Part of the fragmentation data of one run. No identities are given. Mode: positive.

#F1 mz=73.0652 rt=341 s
52.7057,"0.06"
53.5266,"0.06"
55.0549,"0.50"
56.0501,"0.12"
56.9654,"0.11"
57.0705,"0.09"
67.4977,"0.09"
73.0653,"1.00"

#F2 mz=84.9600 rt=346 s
56.9655,"1.00"
57.0342,"0.10"
67.0170,"0.14"
67.0547,"0.27"
84.9600,"0.27"

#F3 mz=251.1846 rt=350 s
59.0497,"0.15"
98.9845,"0.04"
101.0599,"0.04"
120.0572,"0.17"
133.1366,"0.02"
139.0387,"0.05"
149.0229,"1.00"
162.9697,"0.03"
163.0750,"0.03"
184.7755,"0.03"
214.9174,"0.16"
232.9272,"0.12"
233.1897,"0.03"

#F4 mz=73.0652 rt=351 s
55.0548,"0.66"
56.0501,"0.12"
56.9654,"0.10"
73.0652,"1.00"

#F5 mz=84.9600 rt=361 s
56.9654,"1.00"
67.0171,"0.13"
67.0547,"0.11"
84.9600,"0.30"

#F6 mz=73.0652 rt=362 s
53.5067,"0.11"
55.0548,"0.50"
56.3089,"0.11"
70.6001,"0.12"
73.0652,"1.00"

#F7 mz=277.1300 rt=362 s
105.0183,"0.05"
114.0915,"0.05"
115.0389,"0.19"
129.0178,"0.18"
133.0492,"0.10"
139.0022,"0.02"
157.0491,"1.00"
158.0530,"0.05"
185.0446,"0.02"

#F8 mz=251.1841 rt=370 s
59.0498,"0.26"
72.9215,"0.03"
79.1033,"0.03"
81.0704,"0.03"
88.0703,"0.03"
90.0249,"0.03"
95.0857,"0.04"
98.9843,"0.07"
101.0594,"0.03"
120.0567,"0.24"
149.0228,"1.00"
162.0998,"0.05"
186.9229,"0.04"
194.9399,"0.04"
214.9172,"0.05"
232.9276,"0.14"

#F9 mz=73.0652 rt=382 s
55.0548,"0.59"
56.5746,"0.12"
56.8667,"0.10"
69.3909,"0.11"
73.0653,"1.00"

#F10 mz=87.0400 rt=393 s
56.9655,"1.00"
59.0498,"0.09"
60.0814,"0.06"
70.0657,"0.49"

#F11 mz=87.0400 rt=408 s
56.9654,"1.00"
59.0498,"0.10"
70.0655,"0.69"

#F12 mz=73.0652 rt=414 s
55.0549,"0.26"
57.3055,"0.21"
63.9453,"0.26"
64.7526,"0.22"
73.0652,"1.00"

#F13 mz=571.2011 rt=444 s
84.0810,"0.12"
89.9612,"0.06"
129.1024,"0.13"
181.0490,"1.00"
182.0534,"0.07"
219.1002,"0.07"
282.2146,"0.07"
433.6904,"0.08"

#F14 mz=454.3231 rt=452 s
55.9894,"0.03"
68.0724,"0.04"
85.9337,"0.03"
86.0967,"0.08"
181.0493,"0.07"
196.1340,"0.05"
209.1640,"0.09"
209.2554,"0.04"
214.1431,"0.10"
226.1914,"0.05"
241.1895,"0.45"
309.0956,"0.05"
322.2481,"0.19"
323.2522,"0.05"
435.3336,"0.21"
436.3362,"0.06"
454.3268,"1.00"

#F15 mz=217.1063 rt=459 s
55.0549,"0.10"
57.0704,"0.04"
69.0704,"0.91"
73.0653,"0.04"
83.0496,"0.22"
83.0859,"0.05"
85.0653,"0.04"
89.0598,"0.17"
95.0858,"0.04"
101.0597,"0.17"
111.0440,"0.61"
111.0800,"0.03"
111.1168,"0.59"
129.0544,"0.04"
129.0700,"0.05"
155.0697,"0.94"
156.0737,"0.03"
173.0803,"0.99"
174.0833,"0.04"
193.9521,"0.03"
199.0961,"0.05"
217.1048,"1.00"

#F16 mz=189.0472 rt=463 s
84.9598,"0.02"
149.0228,"0.58"
153.0907,"0.02"
162.0543,"0.05"
189.0474,"1.00"

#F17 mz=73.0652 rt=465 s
50.9927,"0.08"
51.9608,"0.07"
53.4158,"0.09"
55.0548,"0.22"
56.0502,"0.13"
61.2165,"0.08"
73.0653,"1.00"

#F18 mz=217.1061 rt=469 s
55.0548,"0.09"
57.0705,"0.04"
67.0546,"0.04"
69.0704,"0.70"
83.0495,"0.16"
87.0446,"0.02"
89.0598,"0.17"
95.0856,"0.11"
101.0597,"0.13"
109.1012,"0.03"
111.0440,"0.49"
111.0810,"0.03"
111.1167,"0.42"
127.0752,"0.03"
129.0548,"0.05"
129.0697,"0.04"
129.1269,"0.03"
155.0697,"0.84"
156.0732,"0.02"
173.0802,"0.81"
199.0959,"0.08"
217.1046,"1.00"

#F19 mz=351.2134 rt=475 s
59.0498,"0.03"
64.0356,"0.03"
73.9074,"0.03"
74.0970,"0.07"
95.0492,"0.03"
123.0801,"0.03"
127.9443,"0.03"
129.1244,"0.03"
253.9173,"0.04"
260.2686,"0.03"
293.1716,"0.05"
333.2035,"0.07"
335.7803,"0.05"
351.2132,"1.00"

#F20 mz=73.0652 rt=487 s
50.9428,"0.08"
55.0549,"0.19"
63.7766,"0.09"
64.0799,"0.09"
73.0653,"1.00"

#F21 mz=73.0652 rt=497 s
51.7719,"0.10"
56.6968,"0.11"
63.2358,"0.12"
73.0653,"1.00"

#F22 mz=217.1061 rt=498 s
55.0547,"0.09"
67.0546,"0.11"
69.0704,"0.55"
81.0702,"0.04"
83.0495,"0.23"
83.0859,"0.09"
89.0600,"0.12"
95.0857,"0.15"
101.0600,"0.10"
107.0854,"0.04"
109.1011,"0.11"
111.0439,"0.45"
111.1167,"0.30"
121.1012,"0.04"
129.0544,"0.05"
129.0697,"0.05"
155.0697,"0.91"
163.1476,"0.13"
173.0804,"0.87"
199.0955,"0.05"
199.1322,"0.05"
217.1046,"1.00"

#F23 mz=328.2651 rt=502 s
75.0266,"0.70"
81.0702,"0.03"
93.0368,"0.21"
93.0703,"0.03"
95.0859,"0.03"
98.9844,"1.00"
109.1013,"0.03"
114.0913,"0.03"
117.0731,"0.16"
135.1168,"0.02"
161.9594,"0.02"
164.0016,"0.02"
205.1219,"0.03"
213.1081,"0.02"
262.8560,"0.02"
279.7460,"0.02"
286.2191,"0.12"
304.2302,"0.13"
305.2299,"0.03"

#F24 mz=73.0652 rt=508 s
66.6258,"0.10"
73.0654,"1.00"

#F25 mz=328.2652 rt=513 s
75.0266,"1.00"
76.0261,"0.03"
81.0702,"0.03"
85.0284,"0.03"
93.0370,"0.37"
95.0857,"0.03"
98.9844,"0.73"
99.0444,"0.04"
107.0856,"0.02"
109.1014,"0.03"
117.0730,"0.21"
121.1012,"0.02"
123.0797,"0.03"
164.9425,"0.02"
211.0233,"0.03"
242.2305,"0.04"
246.7607,"0.02"
286.2192,"0.09"
304.2288,"0.16"

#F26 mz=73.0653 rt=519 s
50.4116,"0.08"
55.0551,"0.11"
56.0501,"0.11"
65.5497,"0.08"
73.0654,"1.00"

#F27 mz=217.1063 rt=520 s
55.0549,"0.06"
67.0547,"0.04"
69.0704,"0.45"
81.0704,"0.04"
83.0495,"0.15"
83.0858,"0.05"
89.0600,"0.10"
91.0547,"0.03"
93.0702,"0.04"
95.0855,"0.04"
97.1013,"0.15"
101.0601,"0.13"
107.0856,"0.05"
111.0440,"0.44"
111.1167,"0.27"
125.0958,"0.18"
155.0697,"0.83"
173.0803,"0.71"
177.0055,"0.03"
199.0956,"0.05"
214.1309,"0.03"
217.1049,"1.00"

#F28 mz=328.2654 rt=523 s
75.0265,"1.00"
76.0260,"0.02"
93.0368,"0.31"
95.0859,"0.04"
98.9843,"0.37"
117.0729,"0.20"
286.2191,"0.12"
304.2292,"0.15"

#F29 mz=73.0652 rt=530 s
73.0290,"0.16"
73.0652,"1.00"

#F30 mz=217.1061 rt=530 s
55.0548,"0.05"
69.0704,"0.43"
83.0494,"0.16"
83.0859,"0.03"
89.0600,"0.10"
95.0856,"0.04"
97.1016,"0.05"
101.0599,"0.10"
109.1010,"0.03"
111.0442,"0.36"
111.1170,"0.21"
116.8559,"0.02"
121.1005,"0.03"
125.0955,"0.04"
129.0542,"0.03"
129.0690,"0.03"
131.0009,"0.03"
155.0700,"0.71"
173.0805,"0.78"
174.0851,"0.03"
199.0966,"0.03"
217.1048,"1.00"

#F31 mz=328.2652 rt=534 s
75.0266,"1.00"
76.0258,"0.04"
93.0369,"0.32"
93.0700,"0.04"
98.9844,"0.39"
99.0441,"0.06"
117.0730,"0.21"
242.2286,"0.02"
286.2184,"0.12"
304.2292,"0.19"
305.2321,"0.04"

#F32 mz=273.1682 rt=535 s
81.0703,"0.05"
83.0496,"0.04"
95.0858,"0.04"
149.1328,"0.05"
160.9725,"0.02"
190.9275,"0.11"
194.9406,"0.04"
195.1381,"0.06"
208.9384,"1.00"
209.9421,"0.05"
218.9350,"0.04"
231.9541,"0.13"
273.1650,"0.14"

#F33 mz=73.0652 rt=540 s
53.4142,"0.12"
56.0502,"0.26"
66.8005,"0.10"
69.2173,"0.13"
69.3213,"0.11"
73.0654,"1.00"

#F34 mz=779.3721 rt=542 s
316.1062,"0.02"
344.1007,"0.13"
372.0962,"1.00"
373.0992,"0.10"
376.2587,"0.03"

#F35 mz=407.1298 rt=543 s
173.0426,"0.02"
305.0818,"0.03"
316.1057,"0.02"
317.1109,"0.04"
318.1136,"0.10"
329.0769,"0.02"
330.0793,"0.06"
331.0839,"0.19"
332.0854,"0.02"
344.1015,"0.10"
345.1044,"0.16"
346.1069,"0.71"
347.1104,"0.12"
372.0973,"0.05"
373.0988,"0.10"
374.1021,"1.00"
375.1048,"0.18"
376.2583,"0.04"

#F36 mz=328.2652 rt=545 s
75.0265,"1.00"
93.0368,"0.36"
93.0701,"0.02"
98.9843,"0.35"
117.0731,"0.17"
183.0554,"0.02"
286.2181,"0.09"
300.0783,"0.02"
304.2289,"0.15"

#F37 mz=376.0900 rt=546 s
188.0339,"0.06"
190.0497,"0.03"
293.1846,"0.03"
302.1848,"0.04"
316.0703,"1.00"
317.0745,"0.13"
376.0931,"0.05"

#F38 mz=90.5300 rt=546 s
55.0052,"0.09"
72.0448,"0.12"
72.0812,"1.00"
73.0650,"0.14"

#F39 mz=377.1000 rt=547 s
188.0336,"0.07"
190.0492,"0.04"
302.1850,"0.02"
316.0704,"1.00"
317.0735,"0.31"
318.0759,"0.02"
377.0950,"0.02"

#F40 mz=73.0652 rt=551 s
51.6882,"0.10"
54.7487,"0.11"
57.8932,"0.10"
71.0785,"0.11"
73.0652,"1.00"

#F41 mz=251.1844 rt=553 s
52.0585,"0.02"
59.0499,"0.33"
62.9788,"0.02"
67.9478,"0.03"
95.0863,"0.04"
98.9846,"0.07"
101.0596,"0.06"
120.0567,"0.05"
149.0229,"1.00"
233.0806,"0.06"
235.8159,"0.03"

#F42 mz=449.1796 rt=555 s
74.0968,"0.10"
113.9364,"0.02"
344.1017,"0.22"
345.1038,"0.04"
372.0958,"1.00"
373.0974,"0.16"

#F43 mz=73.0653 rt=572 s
50.4302,"0.12"
50.7905,"0.14"
64.1672,"0.14"
73.0652,"1.00"

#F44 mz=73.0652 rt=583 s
56.0500,"0.25"
57.0617,"0.17"
59.3141,"0.19"
67.9040,"0.21"
73.0653,"1.00"

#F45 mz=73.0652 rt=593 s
52.3157,"0.14"
56.0499,"0.17"
66.1599,"0.13"
67.4172,"0.14"
73.0651,"1.00"

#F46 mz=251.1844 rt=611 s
59.0497,"0.47"
98.9841,"0.08"
101.0598,"0.14"
107.9361,"0.05"
110.9678,"0.05"
142.0360,"0.05"
149.0227,"1.00"

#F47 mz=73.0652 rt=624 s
55.7977,"0.31"
56.0501,"0.36"
70.1144,"0.39"
73.0652,"1.00"

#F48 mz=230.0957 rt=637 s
57.0702,"0.02"
98.0151,"0.02"
230.0954,"1.00"

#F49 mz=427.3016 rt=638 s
68.0234,"0.02"
209.0438,"0.14"
322.7096,"0.04"
427.3025,"1.00"

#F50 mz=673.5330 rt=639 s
75.0265,"1.00"
93.0369,"0.26"
117.0729,"0.33"
286.2189,"0.15"
304.2288,"0.20"
305.2333,"0.03"
328.2660,"0.08"

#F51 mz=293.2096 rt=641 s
95.0854,"0.03"
101.0600,"0.02"
105.0191,"0.03"
115.0392,"0.13"
129.0181,"0.12"
133.0496,"0.04"
151.1115,"0.07"
157.0491,"1.00"
185.0453,"0.03"
200.8259,"0.03"
220.2415,"0.03"

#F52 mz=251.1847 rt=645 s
59.0498,"0.52"
89.0405,"0.06"
101.0600,"0.12"
149.0229,"1.00"

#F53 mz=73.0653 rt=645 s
52.2586,"0.16"
56.0500,"0.30"
60.2645,"0.16"
63.9381,"0.19"
73.0652,"1.00"

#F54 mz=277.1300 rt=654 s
96.0700,"0.02"
105.0180,"0.04"
111.0072,"0.03"
115.0388,"0.18"
129.0180,"0.17"
133.0492,"0.11"
157.0490,"1.00"
218.0739,"0.02"
251.1221,"0.02"

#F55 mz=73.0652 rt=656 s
53.4183,"0.20"
60.1715,"0.20"
65.8653,"0.23"
65.9582,"0.21"
68.3423,"0.23"
68.8603,"0.25"
73.0651,"1.00"

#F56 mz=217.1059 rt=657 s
69.0703,"0.20"
111.0442,"0.13"
155.0702,"0.26"
173.0809,"0.29"
217.1047,"1.00"

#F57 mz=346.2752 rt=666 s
75.0266,"1.00"
76.0261,"0.03"
93.0369,"0.27"
117.0730,"0.19"
230.2109,"0.05"
242.2293,"0.05"
260.2401,"0.03"
286.2188,"0.43"
287.2210,"0.06"
304.2293,"0.52"
305.2317,"0.07"

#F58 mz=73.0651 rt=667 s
73.0654,"1.00"

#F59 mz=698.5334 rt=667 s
55.0690,"0.02"
112.9305,"0.03"
121.9815,"0.03"
127.0580,"0.03"
168.9592,"0.03"
280.0145,"0.03"
305.2455,"0.12"
368.2572,"1.00"
369.2585,"0.15"
463.1081,"0.04"
469.9428,"0.04"
682.0718,"0.04"

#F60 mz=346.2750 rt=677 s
75.0266,"1.00"
76.0260,"0.03"
93.0369,"0.32"
117.0730,"0.22"
230.2110,"0.05"
242.2290,"0.05"
260.2400,"0.03"
286.2187,"0.37"
287.2213,"0.05"
304.2292,"0.64"
305.2321,"0.10"

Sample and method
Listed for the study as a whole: Bacteria, Fungi
MS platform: Q Exactive Plus
Preparation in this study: Swabs preserved in 50% ethanol; HPLC-MS/MS on Q Exactive, XBridge BEH Shield RP18 column, water/acetonitrile with 0.1% formic acid, positive mode, HCD MS2; Compound Discoverer processing.
Material: building material coupon swab
Setting: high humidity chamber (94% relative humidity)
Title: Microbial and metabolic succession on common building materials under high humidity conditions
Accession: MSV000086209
